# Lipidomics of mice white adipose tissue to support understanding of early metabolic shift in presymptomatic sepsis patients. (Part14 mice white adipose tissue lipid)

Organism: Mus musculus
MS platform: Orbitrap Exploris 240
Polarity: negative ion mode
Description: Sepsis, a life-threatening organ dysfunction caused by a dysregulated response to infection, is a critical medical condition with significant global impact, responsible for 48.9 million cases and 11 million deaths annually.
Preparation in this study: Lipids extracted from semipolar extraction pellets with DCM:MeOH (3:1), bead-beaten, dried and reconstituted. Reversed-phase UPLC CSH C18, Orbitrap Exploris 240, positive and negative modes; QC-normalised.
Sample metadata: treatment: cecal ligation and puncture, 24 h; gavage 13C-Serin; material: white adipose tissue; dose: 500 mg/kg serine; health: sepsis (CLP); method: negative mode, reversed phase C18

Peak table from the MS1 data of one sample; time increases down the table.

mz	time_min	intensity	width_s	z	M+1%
509.971	1.02	1.6e5	5	-	-
493.923	1.03	1.7e5	3	1	44
592.265	1.04	2.1e5	3	1	31
654.236	1.04	1.9e5	3	1	51
538.315	1.05	8.5e5	7	1	30
533.998	1.05	6.9e5	3	1	43
834.069	1.05	3.1e5	3	-	-
450.262	1.05	1.8e5	5	-	-
718.288	1.05	1.6e5	6	-	-
517.936	1.06	3.7e5	3	-	-
425.053	1.06	2.8e5	3	1	32
519.995	1.07	8.1e5	4	1	24
515.957	1.07	7.0e5	3	1	26
582.002	1.07	6.1e5	4	1	46
590.345	1.07	5.4e5	3	1	28
600.007	1.07	3.8e5	4	1	36
534.969	1.07	2.2e5	3	-	-
475.072	1.07	1.7e5	3	-	-
845.165	1.07	1.6e5	3	1	64
546.073	1.07	1.5e5	4	-	-
552.273	1.08	8.4e5	3	1	31
589.334	1.08	8.2e5	7	-	-
814.060	1.08	7.5e5	3	1	77
571.973	1.08	5.6e5	4	1	50
530.024	1.08	5.3e5	4	1	41
497.910	1.08	4.6e5	3	1	41
544.997	1.08	3.3e5	4	1	57
547.074	1.08	3.2e5	4	1	29
367.184	1.08	2.9e5	3	-	-
866.085	1.08	2.9e5	3	-	-
864.088	1.08	2.5e5	3	1	84
553.048	1.08	2.4e5	4	1	41
541.294	1.08	2.3e5	3	-	-
817.058	1.08	2.1e5	2	-	-
549.010	1.08	2.0e5	4	-	-
784.994	1.08	1.9e5	3	-	-
589.978	1.08	1.6e5	3	-	-
656.318	1.08	1.6e5	6	-	-
505.943	1.08	1.5e5	3	-	-
538.981	1.08	1.4e5	3	-	-
221.155	1.09	7.3e5	3	-	-
630.236	1.09	2.0e5	3	-	-
509.966	1.09	1.9e5	3	-	-
531.266	1.09	1.6e5	2	-	-
501.905	1.09	1.5e5	4	-	-
339.200	1.11	4.7e5	6	1	16
496.305	1.11	2.3e5	3	-	-
398.072	1.11	1.5e5	4	-	-
526.293	1.13	2.7e5	3	1	38
632.318	1.13	1.5e5	3	1	32
528.273	1.14	7.7e5	3	1	26
256.955	1.14	6.9e5	69	-	-
562.012	1.14	2.3e5	5	-	-
694.288	1.14	1.4e5	4	-	-
221.842	1.15	4.4e5	15	-	-
526.315	1.15	1.5e5	4	1	30
408.252	1.17	7.3e5	4	1	20
225.897	1.17	3.4e5	23	-	-
217.866	1.17	2.8e5	15	-	-
609.038	1.17	1.7e5	3	1	40
231.917	1.17	1.6e5	9	-	-
476.278	1.18	5.5e5	7	1	27
423.140	1.24	3.6e5	3	1	20
502.294	1.24	2.6e5	5	1	34
443.197	1.24	1.5e5	3	1	27
526.294	1.25	3.8e5	4	1	32
434.267	1.25	2.8e5	5	1	26
283.031	1.26	6.9e5	4	-	-
505.980	1.26	1.8e5	3	1	30
284.031	1.26	1.6e5	4	-	-
371.066	1.26	1.5e5	4	1	31
557.957	1.26	1.4e5	4	1	42
497.946	1.27	4.9e5	4	1	38
563.033	1.27	2.6e5	3	-	-
489.278	1.28	3.2e5	4	1	36
219.845	1.29	6.3e5	31	-	-
205.840	1.29	3.0e5	17	-	-
616.361	1.30	2.2e5	4	1	37
613.045	1.30	2.0e5	3	1	54
631.970	1.30	1.8e5	3	-	-
257.819	1.30	1.5e5	15	-	-
210.950	1.33	9.0e5	66	-	-
489.259	1.33	7.2e5	4	1	26
511.962	1.33	5.7e5	7	-	-
513.959	1.33	5.3e5	7	1	30
382.077	1.33	3.4e5	3	-	-
299.002	1.33	2.7e5	65	-	-
696.303	1.33	2.5e5	4	-	-
384.074	1.33	2.4e5	3	-	-
589.156	1.33	1.4e5	3	-	-
568.352	1.34	3.0e5	4	-	-
589.957	1.34	2.3e5	3	-	-
634.333	1.34	2.3e5	5	1	41
597.988	1.34	1.7e5	3	1	46
551.983	1.35	1.1e6	4	1	39
533.059	1.35	9.0e5	3	1	36
656.250	1.35	5.6e5	3	1	51
608.317	1.35	5.3e5	5	1	41
670.288	1.35	5.1e5	4	1	36
299.043	1.35	4.4e5	5	1	22
